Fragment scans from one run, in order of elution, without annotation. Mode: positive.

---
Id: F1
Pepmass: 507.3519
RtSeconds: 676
peaks:
  505.512: 51
  504.512: 100
  469.334: 26
  441.299: 52
  441.109: 17
  438.233: 16
  437.240: 33
  407.185: 16
  271.180: 21
  177.116: 16

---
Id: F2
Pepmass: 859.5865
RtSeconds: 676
peaks:
  857.521: 90
  793.500: 65
  792.491: 63
  791.483: 100
  749.507: 66
  570.565: 52
  441.296: 62
  270.013: 69
  226.951: 72
  198.973: 99

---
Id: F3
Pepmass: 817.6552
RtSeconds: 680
peaks:
  815.514: 100
  749.486: 14
  748.476: 31
  577.518: 17
  569.336: 11
  313.283: 16
  310.157: 11
  271.977: 11
  199.095: 10
  120.156: 11

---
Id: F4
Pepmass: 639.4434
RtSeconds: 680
peaks:
  570.315: 96
  569.317: 85
  368.867: 63
  362.942: 66
  310.312: 100
  265.969: 70
  232.139: 62
  231.146: 62
  175.958: 64
  143.071: 62

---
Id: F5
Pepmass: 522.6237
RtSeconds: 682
peaks:
  520.332: 83
  498.151: 71
  456.302: 84
  455.252: 68
  423.164: 68
  389.849: 62
  377.998: 64
  303.209: 65
  270.309: 91
  270.282: 100

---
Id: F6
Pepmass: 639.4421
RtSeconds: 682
peaks:
  637.552: 60
  637.461: 58
  637.402: 63
  636.450: 66
  570.311: 59
  390.332: 100
  310.311: 65
  243.120: 64
  226.950: 70
  216.930: 57

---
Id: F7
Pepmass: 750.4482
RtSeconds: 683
peaks:
  748.490: 2
  713.385: 4
  712.382: 22
  711.380: 57
  710.384: 51
  709.381: 100
  695.348: 2
  693.349: 4
  653.319: 2

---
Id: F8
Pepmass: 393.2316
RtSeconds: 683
peaks:
  391.289: 50
  391.200: 100
  343.783: 39
  333.379: 42
  325.062: 43
  303.133: 34
  290.285: 33
  269.962: 36
  256.959: 38
  158.955: 43

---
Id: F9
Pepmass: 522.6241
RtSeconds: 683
peaks:
  519.340: 72
  488.334: 70
  455.075: 67
  401.205: 69
  349.105: 78
  298.334: 66
  265.091: 69
  261.225: 100
  254.246: 66
  158.159: 83

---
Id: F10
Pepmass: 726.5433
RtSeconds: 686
peaks:
  724.475: 37
  687.435: 27
  686.443: 24
  685.436: 100
  585.485: 27
  564.504: 38
  563.507: 27
  226.947: 39
  164.007: 56
  120.965: 25

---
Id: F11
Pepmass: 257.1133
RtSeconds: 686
peaks:
  255.149: 88
  237.026: 81
  233.052: 67
  186.067: 70
  176.063: 72
  174.057: 65
  126.165: 100
  120.984: 86
  111.076: 65
  72.031: 72

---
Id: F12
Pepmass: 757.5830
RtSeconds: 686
peaks:
  755.453: 50
  714.385: 42
  713.450: 15
  713.388: 83
  712.380: 100
  711.376: 29
  696.352: 26
  226.951: 21
  195.001: 36
  184.074: 27

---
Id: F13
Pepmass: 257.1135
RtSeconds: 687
peaks:
  255.181: 100
  255.152: 72
  235.100: 43
  228.130: 45
  222.175: 51
  220.996: 46
  198.206: 51
  176.074: 54
  174.113: 42
  161.105: 42

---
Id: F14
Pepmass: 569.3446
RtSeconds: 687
peaks:
  567.148: 25
  566.988: 22
  566.299: 23
  523.571: 36
  522.566: 32
  430.915: 33
  362.924: 28
  297.983: 20
  226.950: 100
  158.967: 56

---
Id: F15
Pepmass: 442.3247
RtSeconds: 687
peaks:
  440.236: 39
  439.235: 100
  378.340: 40
  341.195: 41
  315.152: 59
  271.158: 39
  255.167: 37
  244.892: 48
  215.082: 40
  187.048: 40

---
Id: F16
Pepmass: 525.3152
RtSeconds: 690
peaks:
  523.602: 69
  522.599: 100
  502.943: 7
  480.514: 13
  455.310: 8
  352.086: 6
  269.251: 6
  256.976: 7
  184.889: 6
  129.982: 6

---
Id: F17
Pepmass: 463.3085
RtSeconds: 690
peaks:
  463.302: 100
  461.276: 14
  460.330: 9
  420.329: 11
  394.242: 11
  389.717: 10
  383.730: 10
  226.943: 19
  158.966: 15
  127.153: 12

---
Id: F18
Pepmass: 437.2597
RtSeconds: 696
peaks:
  435.277: 100
  435.226: 48
  394.289: 56
  371.158: 86
  369.198: 45
  334.197: 55
  300.958: 55
  184.883: 48
  167.032: 48
  69.023: 46

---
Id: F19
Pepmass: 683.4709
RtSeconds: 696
peaks:
  681.562: 99
  681.479: 98
  681.412: 77
  679.468: 61
  679.418: 100
  635.421: 60
  615.477: 67
  583.297: 57
  381.141: 57
  226.954: 62

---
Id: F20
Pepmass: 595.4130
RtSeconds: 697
peaks:
  593.881: 37
  593.517: 36
  593.375: 100
  592.787: 37
  572.260: 39
  558.555: 37
  547.276: 40
  525.283: 86
  497.456: 39
  226.952: 62

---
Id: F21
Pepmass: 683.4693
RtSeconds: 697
peaks:
  681.426: 100
  681.382: 37
  680.468: 43
  680.410: 29
  679.486: 49
  617.527: 30
  613.337: 46
  556.553: 29
  495.279: 42
  381.131: 39

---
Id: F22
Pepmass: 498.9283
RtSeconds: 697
peaks:
  497.299: 9
  496.340: 9
  458.962: 10
  362.932: 17
  333.111: 19
  295.923: 10
  226.952: 100
  158.963: 14
  129.989: 9
  123.941: 9

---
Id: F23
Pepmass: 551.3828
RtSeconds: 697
peaks:
  549.494: 50
  549.378: 53
  530.501: 36
  481.261: 100
  335.104: 34
  312.836: 39
  287.142: 40
  266.997: 40
  246.108: 41
  156.079: 40

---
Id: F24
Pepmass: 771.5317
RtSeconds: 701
peaks:
  769.500: 55
  566.894: 19
  498.896: 28
  431.918: 19
  430.910: 39
  362.926: 45
  294.936: 17
  226.953: 100
  195.002: 49
  158.965: 76

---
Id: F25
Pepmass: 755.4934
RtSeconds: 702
peaks:
  753.524: 5
  752.526: 5
  714.390: 3
  713.385: 20
  712.384: 69
  711.380: 100
  710.385: 40
  696.350: 3
  695.347: 8
  656.309: 3

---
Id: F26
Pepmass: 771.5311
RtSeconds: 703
peaks:
  769.492: 58
  634.878: 22
  566.890: 29
  499.917: 25
  498.901: 23
  430.913: 30
  227.957: 24
  226.953: 100
  195.002: 51
  129.991: 20

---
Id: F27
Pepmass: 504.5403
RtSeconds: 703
peaks:
  502.501: 100
  499.365: 72
  473.296: 59
  438.236: 85
  436.226: 57
  423.488: 59
  384.927: 58
  300.786: 55
  267.172: 62
  210.116: 55

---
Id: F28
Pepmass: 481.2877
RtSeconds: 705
peaks:
  478.287: 40
  475.302: 32
  442.303: 56
  441.301: 100
  411.227: 34
  256.260: 48
  253.076: 32
  229.235: 32
  170.109: 31
  166.090: 34

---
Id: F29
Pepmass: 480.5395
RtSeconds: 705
peaks:
  478.480: 81
  478.287: 100
  477.526: 54
  477.489: 93
  477.228: 54
  442.299: 45
  441.300: 96
  278.987: 44
  274.015: 46
  78.095: 41

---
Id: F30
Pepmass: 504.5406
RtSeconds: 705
peaks:
  502.496: 80
  457.275: 33
  438.233: 31
  437.236: 100
  311.198: 21
  252.879: 20
  245.073: 20
  208.171: 20
  171.060: 20
  129.988: 21

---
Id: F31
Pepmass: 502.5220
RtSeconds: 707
peaks:
  499.348: 55
  499.246: 84
  496.373: 46
  457.281: 58
  437.235: 100
  352.324: 45
  238.260: 50
  231.058: 47
  226.953: 85
  184.890: 52

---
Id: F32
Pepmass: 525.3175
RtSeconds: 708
peaks:
  523.599: 64
  522.596: 64
  522.339: 16
  483.348: 11
  481.518: 50
  480.512: 100
  455.275: 10
  389.873: 10
  317.906: 9
  256.267: 15

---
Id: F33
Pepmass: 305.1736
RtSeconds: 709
peaks:
  303.139: 100
  303.103: 92
  302.911: 34
  277.179: 29
  277.106: 31
  181.900: 27
  181.793: 31
  129.990: 33
  115.996: 30
  61.921: 33

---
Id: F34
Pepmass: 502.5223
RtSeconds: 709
peaks:
  499.293: 27
  480.246: 28
  459.212: 33
  437.234: 100
  433.251: 29
  392.915: 27
  294.932: 34
  227.959: 29
  175.075: 32
  149.131: 28

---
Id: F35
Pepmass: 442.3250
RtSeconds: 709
peaks:
  401.137: 65
  399.244: 100
  371.155: 51
  333.779: 56
  265.191: 65
  249.201: 55
  247.205: 51
  176.103: 68
  170.129: 60
  120.986: 55

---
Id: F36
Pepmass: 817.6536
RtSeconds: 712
peaks:
  815.689: 10
  815.611: 10
  815.512: 100
  749.486: 9
  748.478: 12
  577.525: 14
  342.243: 14
  270.975: 18
  257.070: 10
  253.073: 10

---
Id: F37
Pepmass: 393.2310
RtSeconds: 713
peaks:
  391.328: 55
  391.206: 81
  331.218: 70
  329.204: 50
  265.960: 57
  256.962: 48
  226.947: 100
  150.024: 48
  149.029: 56
  119.947: 51

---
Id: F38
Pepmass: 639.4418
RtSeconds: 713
peaks:
  637.389: 100
  570.323: 65
  569.371: 69
  362.925: 62
  326.912: 62
  310.305: 99
  309.292: 62
  244.130: 70
  226.950: 100
  62.039: 62

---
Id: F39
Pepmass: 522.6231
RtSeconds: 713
peaks:
  520.180: 6
  519.831: 6
  518.326: 7
  481.514: 16
  480.513: 100
  374.798: 6
  345.264: 6
  270.276: 8
  207.887: 6
  46.063: 5

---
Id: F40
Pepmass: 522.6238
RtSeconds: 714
peaks:
  520.349: 5
  481.516: 13
  480.515: 100
  395.210: 4
  366.998: 6
  327.215: 4
  257.100: 4
  256.259: 8
  155.119: 4
  134.088: 5

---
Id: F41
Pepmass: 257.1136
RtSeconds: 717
peaks:
  255.163: 71
  253.976: 100
  238.124: 81
  232.002: 78
  177.110: 86
  175.056: 76
  150.019: 84
  133.085: 78
  132.987: 71
  117.090: 71

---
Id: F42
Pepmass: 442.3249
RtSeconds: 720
peaks:
  440.429: 100
  440.226: 70
  399.249: 65
  390.136: 62
  379.357: 61
  358.323: 65
  332.987: 59
  265.169: 81
  190.122: 61
  141.093: 65

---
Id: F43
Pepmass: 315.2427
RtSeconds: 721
peaks:
  313.214: 100
  313.164: 27
  294.170: 28
  284.955: 30
  260.146: 27
  257.199: 28
  249.939: 33
  245.108: 26
  243.137: 27
  218.890: 27

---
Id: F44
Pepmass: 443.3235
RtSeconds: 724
peaks:
  441.796: 9
  441.298: 100
  399.250: 14
  341.225: 9
  312.995: 9
  275.112: 8
  270.987: 9
  257.135: 10
  196.244: 8
  136.074: 9

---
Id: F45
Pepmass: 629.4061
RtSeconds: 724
peaks:
  627.484: 69
  627.369: 100
  627.309: 59
  626.381: 99
  563.289: 60
  529.319: 61
  430.913: 95
  362.918: 100
  319.192: 58
  270.980: 58

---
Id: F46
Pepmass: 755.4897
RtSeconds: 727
peaks:
  752.519: 4
  713.388: 20
  712.383: 62
  711.382: 100
  710.383: 40
  709.374: 5
  696.354: 5
  695.353: 7
  694.344: 6
  655.316: 4

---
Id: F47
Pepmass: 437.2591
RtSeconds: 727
peaks:
  394.223: 81
  372.173: 81
  371.203: 81
  348.129: 90
  321.051: 98
  315.104: 98
  265.967: 92
  253.875: 100
  206.161: 96
  129.985: 85

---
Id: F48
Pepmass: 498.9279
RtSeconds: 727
peaks:
  497.330: 11
  496.228: 13
  466.732: 10
  458.942: 11
  457.271: 10
  362.926: 28
  294.942: 10
  226.952: 100
  158.966: 31
  58.955: 10

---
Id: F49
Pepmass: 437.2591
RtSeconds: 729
peaks:
  435.235: 59
  435.200: 100
  381.150: 58
  304.971: 62
  241.031: 57
  233.076: 77
  232.994: 58
  175.107: 59
  166.016: 62
  158.965: 57

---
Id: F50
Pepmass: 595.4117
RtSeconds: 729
peaks:
  593.504: 49
  593.363: 62
  592.506: 40
  526.932: 36
  525.285: 100
  391.115: 35
  226.951: 55
  159.033: 36
  120.986: 59
  113.073: 35

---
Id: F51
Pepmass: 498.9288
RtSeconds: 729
peaks:
  477.556: 12
  455.308: 22
  430.905: 10
  377.028: 8
  362.926: 25
  333.132: 8
  294.941: 10
  227.951: 11
  226.950: 100
  158.966: 14

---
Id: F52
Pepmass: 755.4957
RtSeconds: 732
peaks:
  752.520: 6
  714.385: 7
  713.385: 23
  712.384: 62
  711.381: 100
  710.383: 42
  709.386: 5
  696.350: 6
  695.348: 8
  164.011: 4

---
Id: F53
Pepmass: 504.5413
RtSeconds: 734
peaks:
  502.497: 100
  502.334: 29
  502.290: 30
  501.359: 24
  490.005: 22
  440.261: 22
  437.234: 60
  433.222: 22
  381.184: 37
  226.945: 39

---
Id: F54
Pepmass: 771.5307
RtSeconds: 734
peaks:
  769.497: 61
  577.503: 22
  566.885: 46
  498.901: 67
  479.235: 20
  430.911: 40
  226.952: 100
  195.001: 71
  158.963: 86
  108.081: 20

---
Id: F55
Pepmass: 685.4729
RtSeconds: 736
peaks:
  683.433: 100
  682.421: 6
  510.092: 6
  383.148: 5
  359.033: 6
  348.997: 6
  341.023: 7
  226.954: 14
  221.108: 8
  125.035: 7

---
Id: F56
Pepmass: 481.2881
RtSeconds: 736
peaks:
  478.489: 46
  478.299: 44
  441.297: 100
  330.305: 37
  311.352: 35
  256.259: 54
  223.984: 36
  217.121: 35
  193.960: 38
  135.004: 37

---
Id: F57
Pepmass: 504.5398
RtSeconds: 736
peaks:
  502.494: 95
  462.417: 40
  438.227: 67
  437.238: 100
  422.318: 49
  353.237: 41
  251.137: 42
  234.122: 41
  184.880: 42
  168.075: 44

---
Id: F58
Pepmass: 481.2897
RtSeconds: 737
peaks:
  479.301: 62
  478.484: 100
  441.302: 92
  285.100: 60
  277.962: 64
  259.084: 65
  228.236: 65
  218.119: 69
  216.920: 69
  121.034: 76

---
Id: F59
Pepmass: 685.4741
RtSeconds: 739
peaks:
  683.435: 100
  682.339: 8
  682.302: 7
  681.458: 9
  664.466: 7
  654.894: 7
  618.342: 8
  420.231: 8
  158.970: 9
  133.991: 7

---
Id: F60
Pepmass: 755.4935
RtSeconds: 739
peaks:
  753.530: 4
  714.394: 3
  713.389: 18
  712.385: 55
  711.382: 100
  710.384: 36
  696.353: 5
  695.351: 7
  694.346: 3
  655.319: 3

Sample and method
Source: Pseudomonas
MS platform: maXis
Preparation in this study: Bacterial cultures extracted with ethyl acetate or methanol; LC-MS on a maXis qTOF.
Extract: ethyl acetate
Data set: Pseudomonas Isolates HumanLung CF
Accession: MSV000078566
